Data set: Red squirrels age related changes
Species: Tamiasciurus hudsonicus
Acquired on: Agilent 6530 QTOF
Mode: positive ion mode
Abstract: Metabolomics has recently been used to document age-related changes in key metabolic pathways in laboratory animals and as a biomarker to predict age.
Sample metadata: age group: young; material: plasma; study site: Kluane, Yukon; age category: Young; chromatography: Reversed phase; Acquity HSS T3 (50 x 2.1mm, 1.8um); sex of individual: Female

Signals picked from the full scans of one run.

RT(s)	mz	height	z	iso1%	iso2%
1365	718.443	2.5e4	1	41	-
1365	844.532	2.2e4	1	47	-
1365	884.537	2.0e4	1	50	61
1365	281.247	1.9e4	1	21	-
1365	806.552	1.8e4	1	49	-
1365	385.269	1.6e4	-	-	-
1365	900.535	1.5e4	1	50	59
1365	746.461	1.4e4	1	42	-
1366	856.568	1.0e5	1	49	20
1366	337.169	9.5e4	1	21	39
1366	319.195	7.2e4	1	18	-
1366	834.583	6.3e4	1	48	-
1366	599.435	3.4e4	1	39	-
1366	550.388	2.4e4	1	32	-
1366	572.369	2.2e4	1	32	-
1366	698.438	1.8e4	1	40	-
1366	335.168	1.5e4	1	25	-
1366	836.564	1.5e4	-	-	-
1366	335.254	1.3e4	1	21	-
1366	708.439	1.3e4	-	-	-
1366	650.436	2.8e4	1	34	-
1366	672.418	2.8e4	1	37	-
1367	702.440	1.7e4	1	41	106
1367	680.448	1.3e4	1	43	-
1368	481.253	1.7e4	-	-	-
1368	365.268	1.4e4	-	-	-
1368	457.349	1.6e4	-	-	-
1368	413.323	1.4e4	1	30	-
1369	648.425	2.6e4	1	37	-
1369	670.407	2.4e4	1	39	-
1369	501.377	1.3e4	-	-	-
1369	664.451	3.4e4	1	40	27
1369	718.461	2.3e4	1	39	-
1370	694.465	3.1e4	1	40	-
1370	716.450	2.9e4	1	39	-
1370	906.568	2.1e4	1	54	54
1371	674.434	2.2e4	-	-	-
1371	826.519	1.8e4	1	47	-
1371	804.535	1.4e4	1	47	-
1372	696.426	2.3e4	1	40	-
1373	732.479	1.3e5	1	39	12
1373	395.221	1.0e5	1	22	38
1373	678.471	9.7e4	1	39	11
1373	844.565	6.8e4	1	49	42
1373	700.450	4.8e4	1	41	-
1373	295.195	4.3e4	1	17	-
1373	336.222	3.6e4	-	-	-
1373	868.540	3.3e4	1	56	-
1373	822.582	2.8e4	1	53	-
1373	354.195	2.8e4	1	21	39
1373	912.556	2.8e4	-	-	-
1373	894.551	2.6e4	1	55	-
1373	910.545	2.4e4	1	51	-
1373	888.560	2.1e4	1	51	-
1373	914.566	1.8e4	1	49	39
1373	551.434	1.8e4	1	34	-
1373	810.526	1.6e4	-	-	-
1373	904.554	1.4e4	1	59	-
1373	929.557	1.3e4	-	-	-
1373	710.437	6.1e4	1	40	-
1373	503.371	4.2e4	1	32	7
1373	850.532	4.1e4	1	53	-
1373	890.571	2.3e4	1	49	69
1373	714.436	1.9e4	1	40	-
1373	898.571	1.8e4	1	52	59
1373	871.571	1.6e4	-	-	-
1373	379.218	1.4e4	1	41	-
1373	926.545	1.4e4	1	56	-
1373	886.559	1.4e4	-	-	-
1373	788.529	1.4e4	1	49	-
1374	688.455	3.1e4	1	38	-
1374	569.384	4.6e4	1	34	13
1374	431.315	1.7e4	-	-	-
1375	585.378	2.5e4	1	36	-
1375	858.583	1.7e5	1	50	19
1375	836.598	1.6e5	1	48	-
1375	874.577	6.0e4	1	49	38
1375	437.777	2.9e4	2	54	-
1375	446.764	1.4e4	2	58	-
1376	690.470	1.3e4	1	46	-
1377	567.370	3.7e4	1	35	-
1377	583.365	5.3e4	1	35	-
1377	872.566	3.4e4	1	51	-
1377	928.554	2.4e4	-	-	-
1377	815.558	1.8e4	-	-	-
1378	380.211	8.9e4	1	21	39
1378	321.211	5.6e4	1	21	-
1378	896.561	3.8e4	1	52	-
1378	603.465	2.8e4	1	38	-
1378	876.564	2.4e4	1	51	-
1378	339.184	2.1e4	1	21	-
1378	364.208	1.9e4	-	-	-
1378	310.311	1.9e4	1	22	-
1378	332.292	1.7e4	-	-	-
1378	362.237	1.5e4	-	-	-
1378	913.559	1.4e4	-	-	-
1378	378.207	1.4e4	-	-	-
1378	726.468	1.4e4	1	44	-
1378	283.264	1.3e4	-	-	-
1378	828.538	1.9e5	1	47	-
1378	878.555	4.7e4	1	51	65
1378	834.551	4.5e4	1	50	-
1378	647.568	2.0e4	1	43	-
1378	381.295	1.7e4	-	-	-
1379	806.556	1.2e5	1	45	-
1379	422.754	1.5e4	-	-	-
1380	882.575	1.8e4	-	-	-
1381	854.554	5.5e4	1	48	-
1382	832.569	5.9e4	1	46	-
1383	888.584	1.5e4	1	55	-
1383	812.544	2.3e5	1	47	-
1383	790.561	2.0e5	1	46	13
1383	414.757	3.5e4	2	48	-
1384	461.325	1.5e4	1	30	14
1384	478.331	1.3e4	1	33	-
1385	872.592	3.5e4	1	53	-
1385	850.605	2.3e4	1	51	-
1385	788.547	1.8e5	1	45	-
1385	810.529	1.5e5	1	46	-
1385	413.750	2.6e4	-	-	-
1386	838.559	1.1e5	1	45	-
1386	816.576	9.3e4	1	46	-
1386	427.765	1.6e4	2	53	-
1388	814.560	1.2e5	1	48	-
1388	836.545	1.0e5	1	47	-
1388	413.268	6.5e4	-	-	-
1388	840.572	5.7e4	-	-	-
1388	820.562	1.9e4	1	55	-
1388	391.286	1.8e4	1	25	-
1388	385.347	1.6e4	1	29	-
1389	783.574	2.4e4	1	51	21
1389	426.757	1.6e4	2	47	-
1390	393.299	6.8e5	1	24	3
1390	763.608	2.2e5	1	45	12
1390	371.316	1.7e5	1	23	4
1390	416.374	2.2e4	1	28	-
1390	473.243	1.5e4	1	30	46
1391	440.373	1.8e4	1	43	-
1391	423.346	1.5e4	1	31	-
1392	445.330	9.6e4	1	28	-
1392	367.336	2.4e4	-	-	-
1392	860.589	1.4e4	1	47	-
1393	436.769	1.9e4	2	50	-
1393	856.570	1.5e5	1	50	-
1393	834.587	1.3e5	1	48	-
1393	397.273	1.3e4	-	-	-
1394	812.543	3.7e5	1	47	-
1394	790.561	2.8e5	1	46	13
1394	423.253	6.6e4	1	26	41
1394	772.549	4.3e4	1	50	-
1394	323.226	2.6e4	1	20	-
1394	815.562	2.0e4	-	-	-
1394	382.226	1.9e4	1	23	38
1394	824.550	1.9e4	1	48	-
1394	364.253	1.9e4	-	-	-
1394	414.756	1.4e4	2	47	-
1395	802.563	1.4e4	-	-	-
1396	796.548	1.3e5	1	45	-
1396	756.554	2.8e4	1	48	27
1396	774.565	9.7e4	1	44	14
1396	406.757	1.8e4	2	81	-
1397	788.547	2.7e4	1	50	-
1398	338.343	2.6e5	1	23	3
1398	360.325	1.7e5	1	25	3
1398	675.677	1.3e4	1	53	-
1399	840.575	2.1e5	1	47	18
1399	818.592	2.0e5	1	48	16
1399	782.569	1.4e4	1	49	29
1400	401.343	8.5e4	1	29	5
1400	423.325	4.6e4	1	29	-
1400	428.772	2.9e4	2	48	-
1400	800.579	5.0e4	1	46	-
1400	822.562	4.3e4	-	-	-
1402	506.362	1.3e4	1	31	-
1402	816.577	2.0e5	1	48	-
1402	838.559	1.9e5	1	48	-
1403	427.764	3.1e4	2	48	-
1403	804.575	1.9e4	1	52	28
1403	792.574	1.8e4	1	51	-
1404	826.561	1.8e4	1	55	29
1405	772.551	1.2e5	1	47	-
1405	794.533	1.0e5	1	48	-
1405	405.752	2.0e4	2	48	-
1406	821.555	2.1e4	-	-	-
1407	864.572	2.1e4	-	-	-
1407	865.590	1.3e4	-	-	-
1407	441.299	2.1e4	1	38	-
1409	798.565	6.6e4	1	49	-
1409	879.742	6.1e4	-	-	-
1409	820.552	4.6e4	1	52	-
1410	671.575	5.7e4	-	-	-
1410	881.748	1.3e4	-	-	-
1413	800.581	6.4e4	-	-	-
1413	428.772	2.4e4	2	49	-
1413	818.593	3.5e5	1	48	16
1413	840.575	3.2e5	1	49	15
1414	784.585	3.1e4	1	49	38
1416	824.580	1.2e5	1	46	16
1416	802.597	1.1e5	1	48	14
1416	420.773	2.6e4	2	45	-
